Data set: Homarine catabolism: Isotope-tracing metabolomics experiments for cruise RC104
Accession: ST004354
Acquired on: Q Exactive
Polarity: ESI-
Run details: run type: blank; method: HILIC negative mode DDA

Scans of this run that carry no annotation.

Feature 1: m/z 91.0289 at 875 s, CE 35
dominant (over 33%): 91.0289
intermediate (8 to 33%): 50.0024, 74.9895
minor (up to 8%): 59.0126, 59.9661, 64.0181, 65.0133, 70.0525, 75.9610, 76.9689

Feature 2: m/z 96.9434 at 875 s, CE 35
dominant (over 33%): 79.9562

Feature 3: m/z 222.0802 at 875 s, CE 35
dominant (over 33%): 61.8854, 64.0215, 68.0134, 70.0802, 140.9952, 161.8541, 174.1356, 180.9604, 200.2000, 222.0770

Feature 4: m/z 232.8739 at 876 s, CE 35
dominant (over 33%): 96.9589, 152.9166, 232.8741
intermediate (8 to 33%): 170.9273

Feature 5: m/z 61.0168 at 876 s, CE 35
dominant (over 33%): 60.9919

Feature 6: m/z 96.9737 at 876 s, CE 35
dominant (over 33%): 79.9561

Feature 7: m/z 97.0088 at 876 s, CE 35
dominant (over 33%): 79.9561

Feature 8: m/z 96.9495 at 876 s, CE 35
dominant (over 33%): 79.9561

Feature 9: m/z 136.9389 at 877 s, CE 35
dominant (over 33%): 136.9390
minor (up to 8%): 136.8618

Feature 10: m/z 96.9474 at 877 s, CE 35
dominant (over 33%): 79.9561

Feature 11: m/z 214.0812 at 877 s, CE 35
dominant (over 33%): 65.9570, 66.9648, 142.9964, 146.0965, 148.1122, 214.0803
intermediate (8 to 33%): 64.9690, 92.0493, 138.0385, 158.0074

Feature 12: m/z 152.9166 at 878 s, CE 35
dominant (over 33%): 152.9167

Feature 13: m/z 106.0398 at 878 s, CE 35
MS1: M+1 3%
dominant (over 33%): 106.0398
intermediate (8 to 33%): 65.0132
minor (up to 8%): 54.0278, 63.9283, 64.0181, 73.8764, 73.8971

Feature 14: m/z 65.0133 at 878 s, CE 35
dominant (over 33%): 65.0133
minor (up to 8%): 63.9537, 64.0055, 64.9691

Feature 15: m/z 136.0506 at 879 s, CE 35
dominant (over 33%): 61.9818, 64.0060, 109.0393, 120.0874, 125.1638, 136.0506

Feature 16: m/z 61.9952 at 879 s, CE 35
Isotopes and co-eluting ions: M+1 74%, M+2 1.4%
dominant (over 33%): 61.9871, 61.9952
minor (up to 8%): 60.9918

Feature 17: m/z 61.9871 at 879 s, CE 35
dominant (over 33%): 61.9871, 61.9952

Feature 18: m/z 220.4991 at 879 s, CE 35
dominant (over 33%): 96.9589, 98.9548, 138.9364, 140.9325
intermediate (8 to 33%): 72.8877, 100.9588, 113.9594, 143.0283, 164.0837, 173.9011

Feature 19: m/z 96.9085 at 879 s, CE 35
dominant (over 33%): 79.9561

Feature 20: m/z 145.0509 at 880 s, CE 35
dominant (over 33%): 118.0399, 145.0508
minor (up to 8%): 68.8865, 75.9871, 76.9755, 77.0131, 101.0597

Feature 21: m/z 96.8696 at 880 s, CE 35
dominant (over 33%): 79.9562

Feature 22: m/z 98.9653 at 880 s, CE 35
dominant (over 33%): 98.9629
intermediate (8 to 33%): 81.9519
minor (up to 8%): 81.9604

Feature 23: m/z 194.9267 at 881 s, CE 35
dominant (over 33%): 96.9589

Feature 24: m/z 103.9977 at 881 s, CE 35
dominant (over 33%): 60.0079
minor (up to 8%): 61.7571, 64.0057, 69.2378, 84.1857, 90.7021, 93.4725, 95.4302

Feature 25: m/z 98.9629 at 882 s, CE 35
dominant (over 33%): 98.9629
intermediate (8 to 33%): 81.9519

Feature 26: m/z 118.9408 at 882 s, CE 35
dominant (over 33%): 118.9409
intermediate (8 to 33%): 95.9510

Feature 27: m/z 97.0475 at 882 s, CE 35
dominant (over 33%): 79.9561

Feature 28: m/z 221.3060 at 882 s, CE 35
dominant (over 33%): 96.9589, 98.9548, 138.9360, 140.9324
intermediate (8 to 33%): 62.0581, 88.0307, 88.9943, 94.1078, 98.9631, 200.2552

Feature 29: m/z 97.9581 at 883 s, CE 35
dominant (over 33%): 97.9583
minor (up to 8%): 80.9555, 81.9519

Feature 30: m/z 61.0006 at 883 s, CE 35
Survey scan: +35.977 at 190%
dominant (over 33%): 60.9919

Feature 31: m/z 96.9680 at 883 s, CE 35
dominant (over 33%): 79.9561

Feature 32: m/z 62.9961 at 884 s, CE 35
dominant (over 33%): 62.9961

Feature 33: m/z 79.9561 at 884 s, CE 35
dominant (over 33%): 79.9561

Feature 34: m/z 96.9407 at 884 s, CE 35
dominant (over 33%): 79.9561

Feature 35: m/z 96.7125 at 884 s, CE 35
dominant (over 33%): 79.9561

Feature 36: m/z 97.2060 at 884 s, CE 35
dominant (over 33%): 79.9561

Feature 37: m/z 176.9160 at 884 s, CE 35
dominant (over 33%): 96.9589
minor (up to 8%): 176.9162

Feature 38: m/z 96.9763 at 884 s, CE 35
dominant (over 33%): 79.9561

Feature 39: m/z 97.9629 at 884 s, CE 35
dominant (over 33%): 97.9629
intermediate (8 to 33%): 80.9555, 81.9519
minor (up to 8%): 80.9603

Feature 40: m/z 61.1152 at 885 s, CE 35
dominant (over 33%): 60.9919

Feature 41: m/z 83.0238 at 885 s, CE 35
dominant (over 33%): 83.0238
minor (up to 8%): 62.9050, 63.9188, 65.0133

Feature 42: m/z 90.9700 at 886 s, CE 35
dominant (over 33%): 90.9701
intermediate (8 to 33%): 50.0024, 74.9895
minor (up to 8%): 59.0796, 59.9660, 64.0181, 65.0133, 72.9336, 75.9609, 77.0006

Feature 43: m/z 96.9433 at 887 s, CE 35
dominant (over 33%): 79.9562

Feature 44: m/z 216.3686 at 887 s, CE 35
dominant (over 33%): 96.9588
intermediate (8 to 33%): 136.9390

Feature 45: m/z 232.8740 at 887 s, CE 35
dominant (over 33%): 96.9589, 152.9167, 232.8741
intermediate (8 to 33%): 170.9274

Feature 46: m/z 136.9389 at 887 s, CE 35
dominant (over 33%): 136.9390
minor (up to 8%): 136.8620, 137.0347

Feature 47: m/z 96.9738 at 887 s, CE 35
dominant (over 33%): 79.9561

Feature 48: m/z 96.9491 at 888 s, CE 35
dominant (over 33%): 79.9561

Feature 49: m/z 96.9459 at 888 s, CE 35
dominant (over 33%): 79.9561

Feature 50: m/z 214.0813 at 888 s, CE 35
dominant (over 33%): 65.9570, 66.9648, 142.9963, 146.0965, 148.1122, 214.0802
intermediate (8 to 33%): 64.9690, 92.0493, 138.0385, 158.0073

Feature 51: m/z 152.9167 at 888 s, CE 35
dominant (over 33%): 152.9166

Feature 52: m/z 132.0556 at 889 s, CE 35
dominant (over 33%): 67.0290, 91.0290, 132.0557
intermediate (8 to 33%): 65.0133, 81.0445, 105.0446
minor (up to 8%): 50.0024, 64.0179, 77.0132, 93.0001

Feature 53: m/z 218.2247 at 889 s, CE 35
dominant (over 33%): 96.9589, 98.9547, 137.9398, 138.9365
intermediate (8 to 33%): 97.9583, 98.9630, 136.9390
minor (up to 8%): 97.9631

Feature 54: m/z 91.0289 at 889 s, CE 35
dominant (over 33%): 91.0289
intermediate (8 to 33%): 50.0024, 74.9895
minor (up to 8%): 59.9661, 64.0180, 65.0133, 70.0557, 75.9610

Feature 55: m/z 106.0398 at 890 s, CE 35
dominant (over 33%): 106.0398
intermediate (8 to 33%): 64.0180, 65.0133
minor (up to 8%): 51.9158, 59.9953

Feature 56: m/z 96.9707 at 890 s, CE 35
dominant (over 33%): 79.9561

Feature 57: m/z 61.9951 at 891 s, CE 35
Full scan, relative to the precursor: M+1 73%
dominant (over 33%): 61.9871
intermediate (8 to 33%): 61.9952

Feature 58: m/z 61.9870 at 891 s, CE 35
dominant (over 33%): 61.9871
intermediate (8 to 33%): 61.9952
minor (up to 8%): 60.9919

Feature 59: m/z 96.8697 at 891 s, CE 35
dominant (over 33%): 79.9561

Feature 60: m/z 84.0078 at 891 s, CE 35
dominant (over 33%): 57.0335, 62.0351, 62.0546

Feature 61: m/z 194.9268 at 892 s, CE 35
dominant (over 33%): 96.9590

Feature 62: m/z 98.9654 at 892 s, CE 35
dominant (over 33%): 98.9629
intermediate (8 to 33%): 81.9519

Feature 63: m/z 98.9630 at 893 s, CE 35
dominant (over 33%): 98.9628
intermediate (8 to 33%): 81.9519

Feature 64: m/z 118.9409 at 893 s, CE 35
dominant (over 33%): 118.9408
intermediate (8 to 33%): 95.9510

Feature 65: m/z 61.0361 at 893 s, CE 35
dominant (over 33%): 60.9919

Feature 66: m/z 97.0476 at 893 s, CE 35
dominant (over 33%): 79.9561

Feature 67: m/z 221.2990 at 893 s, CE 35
dominant (over 33%): 57.0389, 64.0857, 96.9587, 98.9547, 122.9742, 138.9364, 140.9324
intermediate (8 to 33%): 93.0482

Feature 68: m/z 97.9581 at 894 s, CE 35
dominant (over 33%): 97.9584
minor (up to 8%): 79.9562, 80.9556, 80.9604, 81.9520

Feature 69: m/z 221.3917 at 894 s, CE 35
dominant (over 33%): 55.9112, 89.0084, 98.9547, 138.9362, 150.0200

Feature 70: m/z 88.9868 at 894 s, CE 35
dominant (over 33%): 60.9919, 88.9868
minor (up to 8%): 61.9121

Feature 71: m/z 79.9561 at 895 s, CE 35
dominant (over 33%): 79.9561

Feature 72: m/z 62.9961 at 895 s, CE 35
dominant (over 33%): 62.9961

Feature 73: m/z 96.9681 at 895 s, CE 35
dominant (over 33%): 79.9561

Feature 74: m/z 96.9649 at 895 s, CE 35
dominant (over 33%): 79.9561

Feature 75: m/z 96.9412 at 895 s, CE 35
dominant (over 33%): 79.9561

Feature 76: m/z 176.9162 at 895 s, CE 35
dominant (over 33%): 96.9588
minor (up to 8%): 176.9161

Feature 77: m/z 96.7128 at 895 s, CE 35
dominant (over 33%): 79.9561

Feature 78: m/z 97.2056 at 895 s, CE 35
dominant (over 33%): 79.9561

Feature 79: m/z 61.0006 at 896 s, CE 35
dominant (over 33%): 60.9919

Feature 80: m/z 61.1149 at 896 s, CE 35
dominant (over 33%): 60.9919

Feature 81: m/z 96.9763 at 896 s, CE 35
dominant (over 33%): 79.9561

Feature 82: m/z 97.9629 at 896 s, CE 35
dominant (over 33%): 97.9628
intermediate (8 to 33%): 80.9555, 81.9518

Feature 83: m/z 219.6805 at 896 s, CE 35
dominant (over 33%): 86.9906, 98.9546, 137.9397, 139.9355, 194.1271
intermediate (8 to 33%): 59.0076, 63.9055, 86.8843, 111.0058, 121.0680

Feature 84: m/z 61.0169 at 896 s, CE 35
dominant (over 33%): 60.9919

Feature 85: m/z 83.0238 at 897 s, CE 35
dominant (over 33%): 83.0238
minor (up to 8%): 62.0220, 65.0134, 68.0004, 79.0302

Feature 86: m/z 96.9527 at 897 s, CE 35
dominant (over 33%): 79.9561

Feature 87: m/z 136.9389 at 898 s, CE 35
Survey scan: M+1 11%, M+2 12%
dominant (over 33%): 136.9390
minor (up to 8%): 136.8618

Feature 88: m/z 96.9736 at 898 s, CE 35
dominant (over 33%): 79.9561

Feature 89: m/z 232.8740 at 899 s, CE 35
dominant (over 33%): 96.9589, 152.9167, 232.8741
intermediate (8 to 33%): 170.9274

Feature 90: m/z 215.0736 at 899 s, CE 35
dominant (over 33%): 215.0736
intermediate (8 to 33%): 65.9570, 66.9648, 147.0998, 149.1156
minor (up to 8%): 93.0526, 142.9963, 143.9996, 144.0081, 159.0108

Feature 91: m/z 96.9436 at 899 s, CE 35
dominant (over 33%): 79.9561

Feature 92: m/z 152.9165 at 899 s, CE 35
dominant (over 33%): 152.9167

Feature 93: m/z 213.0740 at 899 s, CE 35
dominant (over 33%): 63.9612, 64.9690, 147.0998, 149.1155
intermediate (8 to 33%): 92.0494, 93.0527, 136.0428, 141.0005, 142.0042, 157.0152

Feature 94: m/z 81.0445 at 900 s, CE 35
dominant (over 33%): 81.0445
intermediate (8 to 33%): 65.0133
minor (up to 8%): 61.9738, 64.0180, 70.0586, 78.9579

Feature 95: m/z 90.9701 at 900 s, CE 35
dominant (over 33%): 90.9701
intermediate (8 to 33%): 50.0024, 74.9896
minor (up to 8%): 59.9661, 64.0180, 67.0370, 67.9154

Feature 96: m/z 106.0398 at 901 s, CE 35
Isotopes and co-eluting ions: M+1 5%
dominant (over 33%): 106.0399
intermediate (8 to 33%): 64.0180, 65.0133
minor (up to 8%): 55.9699, 64.9839

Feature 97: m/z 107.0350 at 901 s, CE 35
dominant (over 33%): 65.0133, 107.0351
minor (up to 8%): 64.0055, 65.9973, 66.0085, 103.9190

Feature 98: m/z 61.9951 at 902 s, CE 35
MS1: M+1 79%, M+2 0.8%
dominant (over 33%): 61.9871
intermediate (8 to 33%): 61.9952

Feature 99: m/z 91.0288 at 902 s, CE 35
dominant (over 33%): 91.0290
intermediate (8 to 33%): 50.0024, 74.9895
minor (up to 8%): 59.9661, 64.0054, 64.0181, 65.0133, 66.0098, 69.9568, 75.9610

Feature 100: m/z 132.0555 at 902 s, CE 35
dominant (over 33%): 67.0289, 91.0289, 132.0557
intermediate (8 to 33%): 64.0180, 65.0132, 81.0447, 105.0446
minor (up to 8%): 53.0163, 89.0132, 93.0000

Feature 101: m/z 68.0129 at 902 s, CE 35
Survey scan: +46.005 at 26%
dominant (over 33%): 50.0024, 68.0129
minor (up to 8%): 58.9138, 65.9973

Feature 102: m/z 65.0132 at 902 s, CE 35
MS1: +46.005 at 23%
dominant (over 33%): 65.0133
minor (up to 8%): 61.9676

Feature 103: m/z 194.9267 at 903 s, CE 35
dominant (over 33%): 96.9588

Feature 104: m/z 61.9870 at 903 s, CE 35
dominant (over 33%): 61.9871
intermediate (8 to 33%): 61.9951

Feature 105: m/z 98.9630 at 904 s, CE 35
dominant (over 33%): 98.9628
intermediate (8 to 33%): 81.9519

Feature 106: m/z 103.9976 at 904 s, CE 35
dominant (over 33%): 60.0079
minor (up to 8%): 66.0974, 84.0019, 89.9272

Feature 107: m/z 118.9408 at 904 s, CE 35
dominant (over 33%): 118.9409
intermediate (8 to 33%): 95.9510

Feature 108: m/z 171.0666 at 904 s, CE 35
dominant (over 33%): 65.0133, 144.0557, 171.0667
intermediate (8 to 33%): 89.0132, 99.9245, 105.0446, 106.0397, 129.0446, 130.0400, 152.9167

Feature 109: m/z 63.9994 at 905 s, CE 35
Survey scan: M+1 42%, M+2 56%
dominant (over 33%): 63.9914
intermediate (8 to 33%): 63.9994
minor (up to 8%): 63.9612, 64.0358

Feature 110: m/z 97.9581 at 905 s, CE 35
dominant (over 33%): 97.9583
minor (up to 8%): 80.9555, 81.9518

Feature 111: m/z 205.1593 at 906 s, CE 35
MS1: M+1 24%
dominant (over 33%): 205.1593
minor (up to 8%): 189.1279

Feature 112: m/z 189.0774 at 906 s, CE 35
dominant (over 33%): 65.0132, 82.0397, 101.0595, 106.0398, 120.0557, 127.0391, 147.0665, 148.0506, 171.0293, 189.0770

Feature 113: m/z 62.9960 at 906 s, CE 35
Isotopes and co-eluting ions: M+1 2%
dominant (over 33%): 62.9961

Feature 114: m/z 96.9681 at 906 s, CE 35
dominant (over 33%): 79.9561

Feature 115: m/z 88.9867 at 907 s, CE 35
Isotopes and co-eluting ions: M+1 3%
dominant (over 33%): 60.9919, 88.9867
minor (up to 8%): 59.0126

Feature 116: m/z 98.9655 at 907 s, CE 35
dominant (over 33%): 81.9519

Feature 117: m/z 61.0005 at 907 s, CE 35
dominant (over 33%): 60.9919

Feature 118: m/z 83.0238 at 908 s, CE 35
dominant (over 33%): 83.0238
minor (up to 8%): 65.0133, 72.8898, 72.9081
